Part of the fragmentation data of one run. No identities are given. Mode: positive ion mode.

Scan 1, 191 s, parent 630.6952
'80.048','242'
'89.054','999'
'102.061','418'
'124.077','484'
'131.070','291'
'133.084','939'
'134.082','339'
'144.074','248'
'146.088','636'
'166.086','672'
'177.110','921'
'188.104','333'
'208.121','212'
'210.113','763'
'221.137','412'
'232.133','381'
'272.832','315'
'283.181','303'
'285.821','230'
'298.176','315'
'302.179','218'
'337.109','327'
'379.052','279'
'487.005','218'
'503.536','260'
'580.109','230'
'628.685','696'
'629.027','817'

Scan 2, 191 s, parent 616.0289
'89.054','999'
'90.058','239'
'124.076','281'
'131.075','177'
'133.082','312'
'166.088','427'
'177.113','729'
'195.102','193'
'209.103','203'
'210.112','224'
'221.135','328'
'222.150','208'
'231.143','213'
'232.128','775'
'239.182','177'
'265.146','203'
'299.125','203'
'305.099','349'
'337.105','265'
'351.961','219'
'377.194','198'
'408.124','193'
'411.926','177'
'413.977','224'
'475.989','224'
'613.357','422'
'614.017','468'
'614.339','317'

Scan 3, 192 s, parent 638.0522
'80.049','117'
'87.040','148'
'89.054','999'
'124.078','257'
'131.068','130'
'133.082','970'
'144.073','111'
'146.090','215'
'155.094','504'
'164.104','201'
'177.110','690'
'188.099','207'
'199.123','290'
'210.117','159'
'211.070','192'
'221.137','562'
'232.126','173'
'254.139','107'
'261.104','117'
'265.164','222'
'279.140','199'
'325.124','144'
'325.159','130'
'569.229','119'
'585.197','109'
'587.242','236'
'605.256','121'
'635.332','111'

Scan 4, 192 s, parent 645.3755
'89.057','363'
'124.085','279'
'133.081','602'
'155.096','245'
'166.089','630'
'177.109','262'
'191.061','257'
'221.136','262'
'222.145','329'
'243.139','290'
'277.128','418'
'279.157','329'
'287.170','251'
'305.140','240'
'333.124','580'
'334.118','335'
'337.104','999'
'343.134','296'
'371.116','240'
'489.192','368'
'491.217','943'
'491.716','597'
'588.244','452'
'589.249','430'
'622.032','452'
'643.256','229'
'643.354','469'
'643.388','273'

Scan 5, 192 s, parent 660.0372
'89.056','217'
'102.064','92'
'117.083','74'
'133.085','486'
'134.085','72'
'144.075','186'
'149.056','79'
'155.097','77'
'166.087','144'
'177.111','202'
'188.105','180'
'190.122','74'
'210.116','305'
'221.144','97'
'243.140','88'
'254.143','153'
'265.166','81'
'337.108','123'
'343.149','110'
'347.174','81'
'348.134','107'
'351.120','85'
'364.169','75'
'657.310','83'
'657.870','77'
'658.046','101'
'658.363','269'
'660.036','999'

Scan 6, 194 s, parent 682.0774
'89.056','140'
'109.061','52'
'111.069','78'
'133.081','140'
'177.112','200'
'187.115','52'
'188.105','81'
'199.124','92'
'221.138','62'
'265.149','91'
'284.156','51'
'289.156','62'
'290.167','52'
'292.181','58'
'325.203','51'
'335.177','51'
'337.102','761'
'338.107','117'
'351.177','69'
'351.215','64'
'365.136','999'
'366.138','164'
'367.207','99'
'368.174','52'
'368.206','57'
'371.115','54'
'495.743','57'
'518.703','55'

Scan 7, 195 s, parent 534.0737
'89.054','752'
'102.062','406'
'111.070','118'
'117.031','98'
'124.076','233'
'131.061','89'
'133.082','999'
'134.089','120'
'146.092','211'
'152.102','86'
'155.102','120'
'166.087','233'
'175.091','173'
'177.111','581'
'188.098','106'
'199.123','113'
'211.076','103'
'211.118','94'
'221.141','247'
'243.145','89'
'287.116','86'
'297.037','82'
'338.111','139'
'449.183','86'
'489.274','106'
'531.285','118'
'532.296','84'
'532.541','303'

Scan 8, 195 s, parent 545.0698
'80.049','95'
'87.039','54'
'89.055','279'
'102.064','141'
'113.058','43'
'124.076','207'
'133.083','394'
'134.090','70'
'144.076','102'
'146.091','83'
'155.097','259'
'166.090','43'
'168.106','136'
'175.090','49'
'177.110','381'
'178.110','44'
'188.102','57'
'199.125','132'
'221.130','101'
'232.120','43'
'233.078','263'
'239.146','47'
'254.142','47'
'265.167','58'
'337.103','999'
'338.111','93'
'543.293','43'
'543.559','42'

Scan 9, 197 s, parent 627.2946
'80.049','175'
'124.078','127'
'133.083','269'
'177.107','157'
'188.103','175'
'219.109','140'
'221.117','136'
'232.128','154'
'236.132','115'
'254.145','127'
'261.126','117'
'262.132','170'
'277.122','207'
'293.113','191'
'337.103','150'
'359.201','113'
'487.187','177'
'542.016','115'
'555.252','380'
'556.274','203'
'573.268','999'
'574.268','587'
'575.279','191'
'591.281','463'
'592.270','166'
'609.288','145'
'624.034','888'
'625.037','322'

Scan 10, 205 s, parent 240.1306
'99.076','13'
'105.029','203'
'106.033','12'
'117.087','121'
'123.040','21'
'163.073','999'
'164.077','88'

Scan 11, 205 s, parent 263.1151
'261.109','999'
'263.113','228'

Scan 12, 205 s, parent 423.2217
'163.074','77'
'164.081','62'
'177.059','87'
'197.081','46'
'215.110','56'
'225.094','53'
'227.089','55'
'229.078','56'
'247.083','46'
'256.240','56'
'258.099','999'
'259.105','151'
'260.099','78'
'261.105','98'
'266.094','111'
'287.111','56'
'295.082','96'
'295.164','87'
'303.154','176'
'304.087','69'
'304.161','343'
'305.173','61'
'307.161','47'
'367.181','87'
'385.193','62'
'399.122','115'
'421.258','195'
'421.301','89'

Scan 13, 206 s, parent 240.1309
'105.029','239'
'106.031','11'
'117.087','115'
'123.040','16'
'163.073','999'
'164.076','85'

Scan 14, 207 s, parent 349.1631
'97.059','83'
'99.073','80'
'105.028','86'
'105.041','94'
'123.112','77'
'149.056','120'
'150.060','60'
'152.114','103'
'153.089','68'
'179.114','60'
'193.077','66'
'222.194','146'
'229.973','83'
'233.080','311'
'234.077','83'
'249.107','97'
'265.101','68'
'277.089','71'
'295.229','68'
'296.067','137'
'319.059','71'
'331.189','66'
'332.240','63'
'333.129','77'
'347.147','357'
'347.199','83'
'347.268','63'
'349.164','999'

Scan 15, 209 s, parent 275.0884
'97.095','42'
'111.975','36'
'119.030','38'
'131.083','27'
'151.080','28'
'157.080','26'
'178.053','29'
'186.968','19'
'191.062','27'
'192.021','32'
'209.035','32'
'217.125','22'
'219.054','28'
'221.153','26'
'225.076','37'
'227.012','23'
'232.924','19'
'236.053','27'
'256.136','24'
'256.258','23'
'257.198','31'
'257.250','33'
'259.124','22'
'266.101','23'
'269.058','21'
'275.089','999'

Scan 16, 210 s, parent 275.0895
'93.066','100'
'105.015','31'
'135.115','41'
'139.004','49'
'149.134','39'
'157.093','80'
'170.936','45'
'171.042','72'
'171.114','55'
'177.158','41'
'221.060','57'
'221.156','35'
'231.174','33'
'239.074','31'
'245.958','64'
'247.200','37'
'253.109','41'
'256.160','37'
'259.188','49'
'267.050','45'
'268.053','37'
'273.111','49'
'275.089','999'

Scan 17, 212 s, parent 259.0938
'259.094','999'

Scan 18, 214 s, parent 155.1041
'79.046','40'
'81.060','41'
'95.081','183'
'97.066','22'
'99.085','28'
'100.045','26'
'109.096','999'
'110.100','31'
'119.083','40'
'132.038','32'
'137.091','260'
'139.107','40'
'141.065','32'
'143.069','35'
'144.954','24'
'155.103','302'

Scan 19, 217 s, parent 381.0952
'139.109','37'
'149.059','48'
'173.138','60'
'177.128','39'
'178.120','37'
'186.065','56'
'189.126','40'
'219.857','43'
'223.151','53'
'225.027','39'
'233.077','235'
'234.077','50'
'237.143','35'
'249.075','37'
'261.113','47'
'275.197','48'
'294.081','35'
'295.077','45'
'298.206','45'
'305.098','39'
'319.113','47'
'323.181','45'
'333.698','35'
'349.168','61'
'353.203','60'
'379.185','88'
'379.249','132'
'381.096','999'

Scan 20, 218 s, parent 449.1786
'85.064','16'
'149.018','43'
'149.058','104'
'177.127','32'
'193.084','17'
'209.187','16'
'229.068','47'
'229.135','18'
'233.073','30'
'257.099','22'
'259.166','16'
'285.013','20'
'287.098','16'
'295.089','22'
'313.091','19'
'315.067','21'
'327.139','21'
'333.092','18'
'334.100','18'
'334.221','21'
'337.012','16'
'371.158','16'
'375.147','17'
'387.198','17'
'446.258','20'
'447.212','24'
'447.272','76'
'449.180','999'

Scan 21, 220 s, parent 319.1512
'93.063','37'
'95.003','28'
'105.030','31'
'106.033','26'
'107.935','21'
'121.030','37'
'127.072','37'
'133.097','25'
'151.056','34'
'170.120','39'
'181.158','25'
'189.989','21'
'197.108','22'
'197.139','37'
'221.070','20'
'229.077','26'
'268.142','33'
'277.176','21'
'277.218','25'
'294.110','22'
'299.226','21'
'300.106','38'
'302.178','27'
'309.661','25'
'317.127','32'
'317.171','21'
'317.226','31'
'319.150','999'

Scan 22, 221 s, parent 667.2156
'148.056','20'
'321.199','27'
'322.209','15'
'335.131','21'
'335.185','21'
'337.105','628'
'337.253','18'
'338.110','137'
'339.120','16'
'351.183','28'
'351.212','18'
'352.232','19'
'353.099','999'
'353.229','69'
'354.104','325'
'354.230','15'
'355.103','51'
'355.186','28'
'461.239','19'
'541.263','19'
'557.175','17'
'569.830','18'
'610.272','19'
'659.189','16'
'664.291','20'
'665.304','22'
'665.379','16'
'665.446','31'

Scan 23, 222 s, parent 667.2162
'194.118','44'
'321.210','56'
'330.128','59'
'337.110','373'
'338.112','170'
'347.176','45'
'349.186','44'
'351.183','68'
'351.213','73'
'352.207','45'
'353.102','999'
'353.231','89'
'354.101','170'
'354.211','51'
'361.231','55'
'365.196','45'
'376.232','49'
'395.121','56'
'395.235','52'
'437.222','59'
'490.046','49'
'498.680','48'
'549.230','73'
'609.259','121'
'650.241','58'
'665.328','142'
'665.381','162'
'665.431','137'

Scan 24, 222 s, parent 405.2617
'125.090','70'
'144.107','59'
'149.055','65'
'179.000','59'
'207.106','70'
'209.138','100'
'215.129','95'
'235.137','84'
'251.073','84'
'257.063','65'
'258.104','89'
'305.078','76'
'306.166','103'
'309.140','65'
'312.097','67'
'315.093','65'
'341.140','86'
'341.235','73'
'346.083','73'
'350.141','70'
'352.257','76'
'361.157','84'
'367.252','70'
'390.266','62'
'403.168','157'
'403.242','224'
'403.301','70'
'405.261','999'

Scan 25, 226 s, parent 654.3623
'114.061','19'
'135.076','19'
'155.095','20'
'221.134','35'
'239.167','18'
'261.086','18'
'313.116','18'
'319.221','20'
'322.289','18'
'325.157','19'
'336.190','23'
'337.053','23'
'337.104','999'
'338.106','301'
'339.105','23'
'340.239','22'
'464.238','23'
'466.709','18'
'482.251','64'
'498.250','20'
'514.120','19'
'570.325','19'
'583.062','19'
'651.283','23'
'651.338','22'
'651.378','29'
'652.271','34'
'654.368','121'

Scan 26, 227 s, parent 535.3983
'192.113','67'
'217.992','55'
'227.131','79'
'238.153','57'
'255.084','59'
'279.119','54'
'293.144','59'
'305.207','52'
'307.207','52'
'323.232','52'
'351.197','60'
'367.146','55'
'369.088','49'
'378.207','52'
'389.215','62'
'420.241','52'
'436.234','52'
'458.203','52'
'475.237','52'
'477.471','49'
'515.237','65'
'517.385','55'
'532.261','69'
'533.186','52'
'533.246','139'
'533.297','137'
'533.372','357'
'535.397','999'

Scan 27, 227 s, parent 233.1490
'93.053','103'
'105.030','108'
'129.099','185'
'135.114','144'
'161.093','139'
'172.120','134'
'177.057','88'
'185.092','144'
'186.105','129'
'194.135','82'
'197.006','103'
'202.065','139'
'203.099','93'
'207.054','118'
'209.067','108'
'210.108','175'
'214.964','118'
'215.184','129'
'216.149','154'
'217.943','154'
'218.070','257'
'221.116','123'
'223.202','82'
'223.280','88'
'228.007','170'
'233.151','999'

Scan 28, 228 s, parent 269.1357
'93.064','44'
'104.070','36'
'107.849','30'
'121.100','34'
'127.067','23'
'157.008','31'
'159.029','23'
'159.116','21'
'183.135','29'
'191.181','39'
'195.067','46'
'196.141','30'
'199.130','31'
'205.197','31'
'210.190','21'
'211.138','27'
'223.131','30'
'225.015','31'
'235.166','39'
'243.178','36'
'245.075','25'
'250.192','21'
'251.220','40'
'253.189','38'
'256.113','33'
'269.134','999'

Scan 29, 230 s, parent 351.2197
'125.062','28'
'125.092','38'
'137.094','26'
'137.129','21'
'147.114','46'
'151.104','26'
'161.134','30'
'209.116','28'
'213.147','21'
'215.055','21'
'223.125','32'
'235.173','27'
'244.077','30'
'284.005','26'
'288.191','22'
'289.110','40'
'289.204','22'
'298.124','23'
'306.093','28'
'309.129','38'
'317.185','45'
'321.137','31'
'323.089','23'
'327.676','23'
'333.215','24'
'335.211','29'
'349.197','189'
'351.215','999'

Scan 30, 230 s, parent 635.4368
'203.043','96'
'203.112','110'
'304.138','105'
'307.125','116'
'319.193','150'
'319.226','620'
'320.228','150'
'321.006','147'
'321.206','823'
'322.201','243'
'326.145','91'
'335.223','122'
'337.103','334'
'337.233','116'
'342.165','96'
'351.709','96'
'352.236','116'
'356.128','105'
'462.339','184'
'548.212','125'
'599.355','127'
'617.818','99'
'632.474','102'
'633.230','122'
'633.279','427'
'633.363','226'
'633.400','173'
'635.434','999'

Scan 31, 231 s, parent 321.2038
'97.061','28'
'110.093','40'
'111.108','31'
'113.055','35'
'133.053','38'
'149.039','34'
'165.109','41'
'169.043','31'
'169.089','37'
'181.077','37'
'198.119','31'
'199.074','31'
'219.048','29'
'233.189','34'
'234.098','44'
'235.958','29'
'248.200','32'
'254.057','50'
'262.220','35'
'270.121','51'
'277.194','45'
'287.060','32'
'302.218','32'
'303.151','43'
'305.174','29'
'319.182','148'
'319.226','233'
'321.204','999'

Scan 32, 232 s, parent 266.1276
'89.018','393'
'96.044','318'
'126.004','363'
'127.108','288'
'140.003','802'
'145.085','681'
'146.093','484'
'149.095','318'
'153.995','393'
'154.025','439'
'163.002','454'
'163.074','288'
'177.127','393'
'178.032','409'
'191.039','469'
'194.982','303'
'201.045','378'
'201.163','393'
'205.069','348'
'210.062','666'
'211.070','439'
'211.161','303'
'212.148','409'
'219.053','681'
'223.127','333'
'228.126','454'
'229.161','514'
'248.202','999'

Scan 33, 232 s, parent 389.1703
'81.063','70'
'95.045','152'
'135.124','70'
'163.114','108'
'177.127','88'
'194.092','70'
'194.123','70'
'195.037','73'
'232.018','85'
'233.139','82'
'237.084','79'
'243.103','70'
'250.166','70'
'262.204','82'
'263.090','82'
'266.233','88'
'269.095','85'
'321.112','91'
'323.181','79'
'328.194','73'
'328.224','76'
'329.150','199'
'333.101','108'
'351.167','85'
'371.269','70'
'387.173','114'
'387.226','173'
'389.167','999'

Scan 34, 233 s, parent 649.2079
'189.094','16'
'203.118','20'
'211.104','19'
'245.043','22'
'293.130','17'
'305.174','19'
'315.115','25'
'316.146','20'
'333.205','44'
'335.091','160'
'335.160','27'
'335.221','263'
'336.092','39'
'336.226','89'
'337.105','999'
'337.207','18'
'337.230','41'
'338.108','191'
'338.213','30'
'339.117','45'
'342.153','19'
'351.218','19'
'369.160','18'
'449.166','18'
'577.315','17'
'596.235','19'
'640.288','21'
'647.384','43'

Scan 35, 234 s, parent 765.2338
'130.013','177'
'132.006','73'
'143.000','58'
'211.080','87'
'212.096','59'
'225.087','112'
'255.104','77'
'263.107','87'
'273.100','59'
'285.113','84'
'335.218','159'
'433.200','59'
'450.288','66'
'453.219','117'
'464.123','87'
'469.137','86'
'527.253','77'
'595.133','79'
'605.843','86'
'636.226','999'
'637.234','320'
'638.208','89'
'638.234','94'
'762.369','73'
'762.419','59'
'763.334','75'
'763.448','87'
'765.239','593'

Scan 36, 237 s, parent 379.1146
'111.076','104'
'129.068','78'
'132.004','114'
'133.063','75'
'135.078','85'
'164.070','78'
'171.099','75'
'185.134','82'
'204.143','91'
'209.123','124'
'211.078','88'
'217.162','72'
'225.121','65'
'241.184','78'
'242.147','65'
'249.134','69'
'255.111','95'
'261.106','72'
'265.147','170'
'267.057','72'
'290.154','72'
'319.142','65'
'337.237','69'
'343.243','69'
'348.696','82'
'361.278','69'
'377.232','140'
'379.113','999'

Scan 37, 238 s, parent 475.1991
'105.028','328'
'117.065','92'
'117.088','171'
'149.057','573'
'150.059','106'
'163.073','949'
'164.081','115'
'193.084','275'
'204.141','103'
'207.069','157'
'207.115','124'
'219.170','100'
'238.146','92'
'259.122','189'
'275.126','142'
'317.136','98'
'354.169','95'
'355.159','154'
'415.179','95'
'415.202','115'
'423.140','121'
'431.243','106'
'472.270','103'
'473.213','98'
'473.249','95'
'473.289','160'
'473.317','201'
'475.205','999'

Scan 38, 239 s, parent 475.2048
'85.066','126'
'89.059','230'
'105.067','137'
'113.093','111'
'149.025','176'
'149.058','388'
'150.059','140'
'163.073','737'
'179.044','104'
'223.096','172'
'225.075','172'
'257.098','147'
'259.101','137'
'261.108','176'
'332.210','115'
'346.995','119'
'355.171','165'
'357.271','126'
'371.249','137'
'413.232','115'
'415.179','151'
'436.214','147'
'458.278','155'
'459.351','108'
'472.183','122'
'473.277','251'
'473.336','428'
'475.208','999'

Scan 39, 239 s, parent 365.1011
'123.044','39'
'167.100','37'
'179.105','33'
'180.987','174'
'191.146','40'
'199.002','50'
'207.091','33'
'211.107','31'
'212.129','31'
'215.126','39'
'222.023','37'
'235.095','65'
'235.121','34'
'237.050','70'
'253.185','37'
'258.037','35'
'262.128','31'
'284.084','42'
'293.119','41'
'303.122','34'
'313.110','39'
'314.112','42'
'316.137','36'
'324.117','41'
'325.128','39'
'363.173','56'
'363.219','198'
'365.102','999'

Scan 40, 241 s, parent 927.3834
'183.113','7'
'247.146','8'
'305.189','16'
'351.180','6'
'365.210','11'
'371.213','8'
'425.231','12'
'437.197','11'
'438.200','7'
'447.213','7'
'511.250','9'
'515.367','8'
'567.237','12'
'607.291','7'
'627.191','6'
'687.303','31'
'747.305','20'
'768.257','9'
'807.342','45'
'808.357','24'
'809.350','7'
'867.358','192'
'868.296','8'
'868.366','40'
'869.373','19'
'915.334','7'
'925.380','14'
'927.383','999'

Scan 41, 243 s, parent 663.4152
'165.050','26'
'181.050','30'
'247.086','75'
'261.104','29'
'269.108','60'
'285.102','50'
'287.117','30'
'303.117','34'
'333.175','38'
'335.222','262'
'336.224','36'
'337.110','32'
'348.206','32'
'349.196','100'
'350.236','28'
'351.190','248'
'352.187','39'
'352.216','65'
'353.201','248'
'369.196','596'
'370.200','173'
'371.208','195'
'372.213','32'
'387.204','164'
'388.203','42'
'661.343','32'
'661.414','48'
'663.413','999'

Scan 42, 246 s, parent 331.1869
'81.059','71'
'97.025','79'
'97.098','76'
'108.087','122'
'133.048','91'
'136.113','105'
'148.986','110'
'149.057','461'
'149.133','147'
'171.097','85'
'173.114','102'
'177.122','85'
'189.112','144'
'209.189','91'
'217.163','85'
'229.072','153'
'243.090','91'
'247.084','481'
'247.174','76'
'265.214','96'
'273.159','88'
'277.216','447'
'278.226','110'
'289.102','76'
'295.228','286'
'329.191','136'
'329.242','105'
'331.186','999'

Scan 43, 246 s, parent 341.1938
'91.053','36'
'105.028','57'
'107.076','32'
'130.976','31'
'152.113','29'
'159.134','33'
'163.075','267'
'167.099','36'
'181.152','37'
'189.108','36'
'210.094','32'
'215.132','29'
'227.133','43'
'229.077','70'
'263.016','38'
'271.058','43'
'271.141','36'
'281.222','38'
'285.123','84'
'290.215','39'
'296.239','38'
'307.086','36'
'317.173','38'
'325.200','51'
'331.923','44'
'339.110','152'
'339.252','234'
'341.194','999'

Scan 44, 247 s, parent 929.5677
'255.136','49'
'311.128','116'
'335.219','71'
'369.199','123'
'371.211','52'
'391.226','63'
'451.253','45'
'474.827','45'
'519.293','65'
'571.304','74'
'619.335','62'
'623.321','46'
'660.321','85'
'663.411','282'
'664.411','182'
'665.298','111'
'665.375','57'
'665.433','94'
'666.315','52'
'667.450','60'
'729.772','51'
'751.334','52'
'769.985','49'
'807.321','62'
'808.343','68'
'867.355','144'
'871.392','46'
'927.385','999'

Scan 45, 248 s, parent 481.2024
'121.099','97'
'126.101','74'
'159.114','113'
'163.075','284'
'187.122','60'
'197.188','74'
'206.090','74'
'218.025','67'
'221.146','62'
'223.092','62'
'235.135','90'
'241.109','125'
'283.117','92'
'283.174','111'
'301.212','78'
'317.168','62'
'345.179','67'
'366.323','74'
'382.266','62'
'421.183','346'
'422.197','62'
'429.171','69'
'447.310','83'
'461.290','65'
'465.326','83'
'478.265','95'
'478.312','92'
'481.204','999'

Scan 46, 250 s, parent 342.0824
'105.029','739'
'106.032','72'
'149.057','999'
'150.061','88'
'163.074','56'
'182.969','45'
'194.975','43'
'200.980','49'
'212.986','47'
'220.997','18'
'237.003','36'
'239.000','149'
'257.012','45'
'263.021','30'
'265.014','123'
'266.018','20'
'267.015','41'
'269.012','25'
'281.031','68'
'283.027','761'
'284.030','117'
'285.029','114'
'286.031','20'
'287.024','19'
'287.205','16'
'317.009','16'
'340.113','63'
'342.080','124'

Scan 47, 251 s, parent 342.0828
'105.029','806'
'106.033','50'
'149.057','999'
'150.062','103'
'151.061','23'
'163.074','112'
'182.971','48'
'194.971','40'
'195.010','24'
'212.983','46'
'220.990','21'
'231.001','27'
'237.004','20'
'238.998','114'
'257.012','49'
'263.019','21'
'265.015','86'
'267.014','38'
'269.010','25'
'281.024','87'
'282.030','19'
'283.026','775'
'284.028','123'
'285.029','117'
'287.019','21'
'340.116','49'
'340.255','32'
'342.084','131'

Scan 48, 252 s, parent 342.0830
'95.045','55'
'105.030','851'
'149.056','999'
'150.064','88'
'158.088','36'
'163.074','342'
'164.078','45'
'183.983','35'
'200.984','142'
'212.978','55'
'215.114','41'
'221.116','36'
'238.998','175'
'256.999','44'
'260.006','38'
'264.204','36'
'265.019','266'
'266.020','54'
'267.009','99'
'268.886','39'
'269.013','38'
'281.027','162'
'283.025','858'
'284.034','98'
'285.026','113'
'340.110','304'
'340.362','48'
'342.086','153'

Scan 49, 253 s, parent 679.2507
'149.058','28'
'177.109','30'
'245.223','22'
'283.115','23'
'337.105','670'
'338.110','154'
'348.197','22'
'363.124','114'
'363.219','22'
'364.121','23'
'365.136','999'
'365.201','20'
'365.236','27'
'366.141','316'
'366.235','28'
'367.142','35'
'367.207','35'
'367.240','59'
'368.244','36'
'383.176','24'
'438.203','20'
'511.247','21'
'525.168','29'
'669.002','27'
'676.377','27'
'676.432','39'
'677.347','31'
'677.447','54'

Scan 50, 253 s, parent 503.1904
'105.030','38'
'137.061','16'
'149.057','999'
'150.062','77'
'163.076','17'
'193.085','284'
'194.088','42'
'209.117','17'
'293.103','73'
'294.112','14'
'316.215','17'
'325.153','14'
'337.127','103'
'338.135','19'
'339.698','16'
'340.663','14'
'345.206','29'
'371.172','14'
'383.200','17'
'383.275','16'
'387.211','28'
'449.199','15'
'472.198','14'
'487.319','25'
'500.310','16'
'501.201','17'
'501.299','28'
'501.346','23'

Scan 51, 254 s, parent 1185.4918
'271.154','9'
'443.259','8'
'503.268','16'
'507.237','8'
'563.294','14'
'683.341','9'
'706.335','9'
'765.359','7'
'869.353','18'
'871.536','11'
'885.383','12'
'886.385','10'
'897.460','8'
'945.410','12'
'946.410','7'
'1005.435','23'
'1006.419','8'
'1065.461','45'
'1066.453','25'
'1067.526','9'
'1125.479','59'
'1125.879','9'
'1126.478','28'
'1127.477','13'
'1169.212','7'
'1180.380','10'
'1183.475','11'
'1185.490','999'

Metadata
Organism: Homo sapiens
Acquired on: maXis
Sample: material: skin; clinical group: healthy
Study: DrugMetabolism
